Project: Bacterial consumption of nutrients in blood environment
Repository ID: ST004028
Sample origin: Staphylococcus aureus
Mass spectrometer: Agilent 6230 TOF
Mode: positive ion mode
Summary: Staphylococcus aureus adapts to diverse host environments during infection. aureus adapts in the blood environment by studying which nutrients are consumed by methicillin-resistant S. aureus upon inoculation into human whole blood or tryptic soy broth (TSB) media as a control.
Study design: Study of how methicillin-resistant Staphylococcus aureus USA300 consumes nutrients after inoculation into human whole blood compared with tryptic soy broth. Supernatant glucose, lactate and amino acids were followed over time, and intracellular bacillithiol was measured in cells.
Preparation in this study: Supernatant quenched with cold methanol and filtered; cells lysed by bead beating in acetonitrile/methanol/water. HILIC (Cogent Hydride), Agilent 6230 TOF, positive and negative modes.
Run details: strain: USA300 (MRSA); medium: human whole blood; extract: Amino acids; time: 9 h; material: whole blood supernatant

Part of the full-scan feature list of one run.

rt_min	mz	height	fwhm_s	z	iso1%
14.08	263.093	1.3e4	19	-	-
14.08	281.154	9.5e3	8	-	-
14.08	339.187	7.0e3	10	-	-
14.10	279.141	1.3e4	15	-	-
14.11	127.046	2.9e4	10	-	-
14.11	236.085	9.6e3	13	-	-
14.11	246.124	9.4e3	20	-	-
14.13	205.061	1.4e4	29	-	-
14.13	319.142	6.8e3	10	-	-
14.15	170.079	9.4e3	38	-	-
14.15	199.128	7.3e3	9	-	-
14.15	193.155	6.8e3	53	-	-
14.15	268.125	6.7e3	121	-	-
14.16	142.083	7.0e3	7	-	-
14.18	182.102	2.0e4	10	-	-
14.18	279.147	1.4e4	8	-	-
14.18	225.209	9.3e3	23	-	-
14.18	272.090	8.0e3	33	-	-
14.20	228.096	1.9e4	7	-	-
14.21	205.062	1.2e4	5	-	-
14.21	254.109	8.2e3	11	-	-
14.23	296.161	6.7e3	5	-	-
14.25	247.192	1.1e4	29	-	-
14.25	236.094	1.0e4	15	-	-
14.26	307.141	9.2e3	6	-	-
14.26	192.057	8.8e3	13	-	-
14.28	127.047	2.8e4	13	-	-
14.28	293.148	2.0e4	65	-	-
14.28	228.099	2.0e4	43	-	-
14.28	229.122	1.7e4	43	-	-
14.28	297.281	9.3e3	24	-	-
14.28	276.083	7.2e3	34	-	-
14.28	335.186	6.9e3	14	-	-
14.30	283.104	1.3e4	58	-	-
14.30	188.057	7.7e3	9	-	-
14.30	315.031	7.4e3	27	-	-
14.31	283.107	1.2e4	9	-	-
14.31	351.184	8.4e3	38	-	-
14.33	208.058	3.0e4	16	-	-
14.33	233.086	1.2e4	22	-	-
14.33	222.113	1.0e4	8	-	-
14.33	313.995	8.5e3	31	-	-
14.33	280.171	7.4e3	5	-	-
14.35	127.069	2.8e4	10	-	-
14.35	327.076	8.1e3	4	-	-
14.35	86.094	6.7e3	451	-	-
14.36	159.015	1.0e4	10	-	-
14.36	219.061	7.3e3	8	-	-
14.38	281.155	1.0e4	20	-	-
14.38	307.135	8.0e3	4	-	-
14.38	305.130	8.0e3	17	-	-
14.38	251.176	7.8e3	10	-	-
14.38	133.560	7.0e3	31	-	-
14.40	149.577	9.1e3	24	-	-
14.41	238.118	9.1e3	31	-	-
14.41	142.077	8.0e3	15	-	-
14.41	273.093	7.5e3	14	-	-
14.41	113.049	7.4e3	41	-	-
14.41	179.541	7.0e3	103	-	-
14.43	182.104	2.1e4	18	-	-
14.43	399.245	7.4e3	8	-	-
14.45	238.114	1.1e4	17	-	-
14.45	191.062	7.4e3	15	-	-
14.46	76.036	1.4e4	27	-	-
14.46	249.106	1.2e4	4	-	-
14.48	307.138	9.2e3	9	-	-
14.48	232.102	8.5e3	5	-	-
14.48	315.026	8.2e3	9	-	-
14.50	226.183	7.9e3	27	-	-
14.50	280.170	7.2e3	11	-	-
14.51	175.027	1.3e4	40	-	-
14.51	216.077	7.3e3	8	-	-
14.53	307.263	1.0e4	17	-	-
14.53	199.133	7.2e3	13	-	-
14.55	223.095	1.5e4	9	-	-
14.56	323.174	8.9e3	16	-	-
14.56	313.998	6.6e3	4	-	-
14.58	271.108	1.5e4	49	-	-
14.60	295.205	1.8e4	76	-	-
14.60	159.012	7.9e3	8	-	-
14.61	233.084	1.1e4	8	-	-
14.61	263.171	9.3e3	36	-	-
14.61	188.056	7.9e3	10	-	-
14.61	254.109	7.5e3	17	-	-
14.61	323.169	7.2e3	11	-	-
14.63	171.092	1.4e4	13	-	-
14.63	272.094	6.6e3	8	-	-
14.66	251.176	8.1e3	19	-	-
14.68	237.111	2.6e4	143	-	-
14.68	229.114	1.6e4	8	-	-
14.68	262.091	9.2e3	22	-	-
14.68	149.580	8.8e3	42	-	-
14.68	113.046	7.4e3	9	-	-
14.70	246.068	1.4e4	23	-	-
14.70	232.106	9.3e3	18	-	-
14.70	188.059	8.1e3	14	-	-
14.70	288.113	8.1e3	115	-	-
14.71	322.190	1.8e4	80	-	-
14.71	213.104	1.1e4	7	-	-
14.71	213.146	9.6e3	101	-	-
14.71	309.147	9.2e3	5	-	-
14.73	248.096	1.1e4	18	-	-
14.73	281.157	1.0e4	10	-	-
14.73	170.077	9.7e3	38	-	-
14.73	297.153	7.3e3	9	-	-
14.73	273.087	7.2e3	7	-	-
14.73	189.064	6.7e3	12	-	-
14.75	219.060	6.6e3	18	-	-
14.76	241.105	3.0e4	8	-	-
14.76	172.030	1.1e4	69	-	-
14.76	158.968	1.0e4	15	-	-
14.76	228.198	8.6e3	142	-	-
14.76	524.381	7.3e3	393	-	-
14.78	250.181	2.5e4	122	-	-
14.78	307.142	9.0e3	8	-	-
14.80	249.106	1.3e4	30	-	-
14.80	264.219	1.3e4	17	-	-
14.80	265.176	1.2e4	123	-	-
14.83	315.029	8.3e3	33	-	-
14.85	222.110	1.1e4	27	-	-
14.85	285.101	9.7e3	23	-	-
14.85	276.080	6.9e3	23	-	-
14.88	248.091	1.1e4	7	-	-
14.88	104.061	7.5e3	28	-	-
14.88	204.036	7.0e3	11	-	-
14.90	171.093	1.5e4	26	-	-
14.90	216.076	7.3e3	10	-	-
14.91	182.105	2.1e4	22	-	-
14.93	127.069	2.7e4	9	-	-
14.93	115.081	1.1e4	91	-	-
14.93	176.042	8.1e3	55	-	-
14.93	351.178	7.8e3	23	-	-
14.93	113.048	7.7e3	32	-	-
14.93	273.169	7.0e3	126	-	-
14.95	127.032	2.8e4	9	-	-
14.95	270.111	1.3e4	137	-	-
14.95	323.175	7.3e3	9	-	-
14.96	104.103	1.7e4	9	-	-
14.96	279.147	1.4e4	42	-	-
14.96	281.153	9.0e3	11	-	-
14.96	191.064	8.7e3	42	-	-
14.96	273.090	7.0e3	15	-	-
14.96	413.226	6.7e3	47	-	-
14.98	251.121	1.9e4	131	-	-
14.98	175.026	1.3e4	27	-	-
14.98	222.114	1.2e4	12	-	-
14.98	307.139	9.0e3	16	-	-
15.00	263.170	1.0e4	26	-	-
15.00	192.059	8.8e3	24	-	-
15.00	305.127	8.0e3	28	-	-
15.01	222.109	9.7e3	14	-	-
15.03	200.031	1.0e4	14	-	-
15.03	189.061	7.5e3	24	-	-
15.05	281.157	1.0e4	10	-	-
15.06	262.096	9.8e3	15	-	-
15.06	159.011	9.0e3	8	-	-
15.06	280.170	7.8e3	23	-	-
15.10	246.068	1.4e4	15	-	-
15.10	188.060	8.5e3	25	-	-
15.10	216.075	7.7e3	6	-	-
15.10	323.181	7.7e3	9	-	-
15.11	210.104	2.2e4	155	-	-
15.11	218.151	6.7e3	18	-	-
15.13	323.171	7.0e3	8	-	-
15.13	199.133	6.8e3	14	-	-
15.15	178.125	3.1e4	165	-	-
15.15	339.208	7.2e3	15	-	-
15.15	192.101	6.9e3	10	-	-
15.15	279.212	6.7e3	6	-	-
15.16	276.083	7.9e3	24	-	-
15.16	224.017	7.0e3	6	-	-
15.18	229.123	1.6e4	17	-	-
15.18	307.138	9.3e3	35	-	-
15.18	335.187	7.2e3	47	-	-
15.18	291.110	7.0e3	5	-	-
15.20	236.086	9.0e3	16	-	-
15.20	199.126	7.6e3	8	-	-
15.21	285.100	9.9e3	15	-	-
15.21	277.141	9.2e3	15	-	-
15.23	215.120	2.2e4	141	-	-
15.23	293.149	1.8e4	23	-	-
15.23	228.097	1.8e4	8	-	-
15.23	76.035	1.4e4	13	-	-
15.23	287.094	7.6e3	24	-	-
15.23	142.083	7.2e3	14	-	-
15.23	273.092	7.0e3	12	-	-
15.24	294.016	1.0e4	9	-	-
15.26	381.215	8.6e3	228	-	-
15.26	224.015	7.9e3	33	-	-
15.28	327.137	8.2e3	31	-	-
15.28	291.114	6.8e3	11	-	-
15.29	203.059	1.4e4	24	-	-
15.29	171.091	1.4e4	34	-	-
15.29	182.992	7.6e3	11	-	-
15.31	208.059	2.8e4	6	-	-
15.31	383.152	2.3e4	76	-	-
15.31	112.554	1.2e4	43	-	-
15.31	153.074	8.9e3	252	-	-
15.31	305.129	7.7e3	13	-	-
15.33	296.163	6.8e3	8	-	-
